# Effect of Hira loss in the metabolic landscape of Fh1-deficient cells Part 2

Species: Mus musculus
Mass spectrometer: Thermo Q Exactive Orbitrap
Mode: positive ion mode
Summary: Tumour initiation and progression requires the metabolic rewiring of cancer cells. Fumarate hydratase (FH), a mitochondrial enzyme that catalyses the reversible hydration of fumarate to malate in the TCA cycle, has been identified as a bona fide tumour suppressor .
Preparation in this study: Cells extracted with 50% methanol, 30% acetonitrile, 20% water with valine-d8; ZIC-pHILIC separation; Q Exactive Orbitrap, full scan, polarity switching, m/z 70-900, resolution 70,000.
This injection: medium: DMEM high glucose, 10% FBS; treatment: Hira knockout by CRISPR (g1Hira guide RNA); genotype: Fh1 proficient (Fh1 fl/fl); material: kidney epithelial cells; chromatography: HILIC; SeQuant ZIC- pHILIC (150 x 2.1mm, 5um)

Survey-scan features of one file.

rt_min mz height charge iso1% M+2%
7.57 239.139 3.9e6 1 13 -
7.57 226.045 1.1e6 1 14 -
7.59 119.049 3.1e6 1 9 -
7.61 182.081 1.1e8 1 10 -
7.61 165.055 2.2e7 1 10 -
7.61 147.044 3.6e6 1 10 -
7.61 223.108 1.3e6 - - -
7.63 136.076 2.1e7 1 9 -
7.66 123.044 5.8e6 1 8 -
7.72 137.079 1.5e6 - - -
7.76 146.117 6.0e6 1 9 -
7.76 122.081 2.4e6 - - -
7.78 147.044 2.4e6 - - -
8.01 340.047 1.9e6 - - -
8.03 552.060 1.2e6 - - -
8.06 713.066 1.4e7 1 10 84
8.06 711.069 1.2e7 1 10 -
8.06 709.072 6.0e6 1 10 -
8.06 497.060 2.4e6 - - -
8.06 448.051 1.5e6 - - -
8.06 707.075 1.3e6 1 9 -
8.08 717.060 6.5e6 1 7 44
8.08 499.057 3.0e6 - - -
8.08 446.054 2.6e6 - - -
8.08 338.050 2.4e6 - - -
8.08 444.057 2.3e6 - - -
8.08 501.054 2.2e6 - - -
8.08 336.053 1.2e6 - - -
8.14 167.048 1.2e6 - - -
8.16 183.086 1.9e6 1 7 -
8.18 205.068 8.0e6 1 6 1
8.18 212.091 1.8e6 - - -
8.33 171.113 1.0e7 - - -
8.33 104.071 5.5e6 - - -
8.39 166.053 2.3e6 1 6 5
8.41 116.071 1.2e6 - - -
8.45 175.108 5.8e6 1 7 -
8.56 117.066 1.3e7 1 5 1
8.71 171.113 1.1e7 - - -
8.75 247.129 2.3e6 1 11 -
8.85 171.113 1.2e7 - - -
8.85 247.058 1.2e6 - - -
8.87 315.158 1.7e6 1 13 -
8.98 188.103 1.9e7 1 8 21
9.00 171.113 1.3e7 - - -
9.00 104.071 8.8e6 - - -
9.04 275.135 2.3e6 - - -
9.10 445.165 3.9e6 - - -
9.15 193.095 1.5e6 - - -
9.17 423.183 1.6e6 1 22 -
9.23 212.095 1.9e8 1 8 5
9.25 74.060 7.9e6 - - -
9.27 120.065 1.2e8 1 0 1
9.27 102.055 2.3e7 1 5 1
9.27 121.069 5.4e6 1 2 -
9.27 212.084 1.5e6 - - -
9.29 212.087 1.2e6 - - -
9.31 276.191 1.7e6 1 16 -
9.31 203.053 1.7e6 - - -
9.31 214.099 1.3e6 - - -
9.31 114.091 1.3e6 - - -
9.33 171.113 1.6e7 1 9 -
9.33 194.084 9.6e6 1 8 5
9.35 250.051 2.6e6 - - -
9.35 106.086 2.2e6 - - -
9.35 194.117 1.2e6 - - -
9.37 234.077 3.9e7 1 7 5
9.39 132.065 1.2e6 - - -
9.44 349.117 4.3e7 1 12 4
9.52 147.076 1.8e6 - - -
9.52 86.060 1.2e6 - - -
9.54 343.153 2.2e6 1 12 -
9.54 128.018 1.9e6 - - -
9.54 110.071 1.8e6 - - -
9.54 102.128 1.7e6 - - -
9.56 132.066 4.4e7 1 5 1
9.58 167.048 3.0e6 - - -
9.60 126.022 5.8e7 1 3 4
9.60 90.055 1.9e7 - - -
9.60 251.036 2.8e6 - - -
9.66 132.077 1.1e9 1 0 -
9.66 110.071 7.8e6 - - -
9.69 156.077 5.6e7 - - -
9.69 133.080 4.5e7 - - -
9.69 215.069 1.6e6 - - -
9.71 90.055 5.6e7 1 4 1
9.71 133.074 1.4e7 - - -
9.73 132.077 1.3e9 1 0 -
9.73 133.080 5.8e7 1 8 -
9.73 263.146 6.7e6 1 10 -
9.73 114.066 5.1e6 - - -
9.75 104.107 4.4e6 - - -
9.75 258.124 2.6e6 - - -
9.75 258.121 2.1e6 - - -
9.75 258.069 1.2e6 - - -
9.77 133.074 1.4e7 1 4 -
9.77 389.179 1.4e7 1 15 4
9.77 132.119 3.3e6 - - -
9.77 132.069 2.8e6 - - -
9.77 132.036 2.5e6 - - -
9.77 259.107 1.5e6 - - -
9.79 258.110 4.8e8 1 9 1
9.79 343.164 7.8e6 1 12 -
9.79 132.092 4.9e6 - - -
9.79 132.087 1.8e6 - - -
9.79 111.055 1.2e6 - - -
9.79 79.021 1.1e6 - - -
9.81 515.213 1.1e7 1 19 4
9.81 129.066 6.4e6 - - -
9.83 83.060 3.2e6 - - -
9.83 284.107 1.2e6 - - -
9.85 469.198 4.0e6 1 20 -
9.85 102.128 2.1e6 - - -
9.85 132.120 1.6e6 - - -
9.85 537.195 1.4e6 - - -
9.87 280.092 5.6e6 1 8 -
9.87 189.087 1.5e6 - - -
9.89 491.180 1.2e6 1 25 -
9.91 129.066 1.7e7 1 7 -
9.91 340.153 1.1e6 1 15 -
9.96 290.134 5.3e6 1 14 -
9.98 156.077 5.8e7 1 7 1
9.98 110.071 8.1e6 1 5 -
10.00 171.113 1.0e7 - - -
10.00 104.071 5.5e6 1 6 -
10.00 367.164 3.5e6 - - -
10.02 110.027 5.7e6 1 3 4
10.02 178.059 1.1e6 1 4 -
10.04 239.139 2.2e6 - - -
10.08 170.058 1.9e6 - - -
10.10 315.158 1.4e6 - - -
10.15 445.165 2.1e6 1 15 9
10.15 131.053 1.3e6 - - -
10.17 84.044 1.4e6 - - -
10.19 250.051 1.1e6 - - -
10.23 171.076 2.2e7 - - -
10.23 170.058 7.3e6 1 5 -
10.23 83.060 2.2e6 - - -
10.23 102.055 2.0e6 - - -
10.25 147.076 6.5e8 - - -
10.25 110.071 3.5e6 - - -
10.25 130.044 2.7e6 1 9 -
10.27 130.054 2.2e6 - - -
10.27 130.009 1.3e6 - - -
10.27 130.042 1.2e6 - - -
10.29 147.082 4.7e6 - - -
10.29 130.045 3.8e6 1 6 -
10.29 147.084 2.0e6 - - -
10.29 147.057 2.0e6 - - -
10.29 130.033 1.5e6 - - -
10.31 101.071 1.2e7 - - -
10.33 147.076 8.4e8 1 6 1
10.33 130.050 6.1e8 1 6 1
10.33 171.076 3.0e7 1 8 -
10.33 84.044 2.1e7 1 5 -
10.33 148.073 6.4e6 1 3 -
10.33 102.055 3.2e6 - - -
10.35 101.071 1.2e7 1 5 -
10.35 358.164 1.2e7 1 14 6
10.35 131.047 2.6e6 - - -
10.35 293.145 2.0e6 - - -
10.44 169.058 1.1e7 - - -
10.44 133.061 2.6e6 - - -
10.46 151.048 1.3e6 - - -
10.48 148.080 1.8e7 - - -
10.52 104.071 2.2e7 1 5 1
10.52 90.055 1.2e7 1 3 -
10.52 234.077 6.6e6 1 8 5
10.52 87.044 3.3e6 1 6 -
10.56 148.080 5.7e6 - - -
10.56 132.077 3.9e6 - - -
10.56 315.158 2.7e6 1 12 6
10.56 86.060 2.7e6 1 6 -
10.56 146.165 2.2e6 - - -
10.65 445.165 2.3e6 1 17 8
10.65 118.086 1.5e6 - - -
10.67 666.131 1.3e6 1 20 -
10.67 250.051 1.3e6 - - -
10.69 171.113 8.2e6 - - -
10.71 156.077 1.8e7 - - -
10.71 423.183 4.0e6 1 16 9
10.73 348.070 3.4e6 1 11 -
10.73 559.158 2.5e6 1 18 -
10.75 76.039 3.5e6 - - -
10.75 296.116 1.9e6 - - -
10.77 212.095 2.1e8 1 7 5
10.79 106.050 1.5e7 1 4 1
10.79 171.113 8.6e6 - - -
10.79 190.107 2.2e6 1 9 -
10.79 148.080 1.4e6 - - -
10.81 664.116 1.1e7 1 25 -
10.81 332.562 4.2e6 2 26 -
10.81 219.097 3.2e6 1 9 -
10.81 361.183 2.5e6 1 14 -
10.86 308.091 1.6e8 1 11 4
10.86 519.179 1.1e7 1 21 9
10.86 179.048 1.7e6 - - -
10.86 102.055 1.6e6 - - -
10.88 615.174 4.4e6 1 27 9
10.88 123.055 1.4e6 - - -
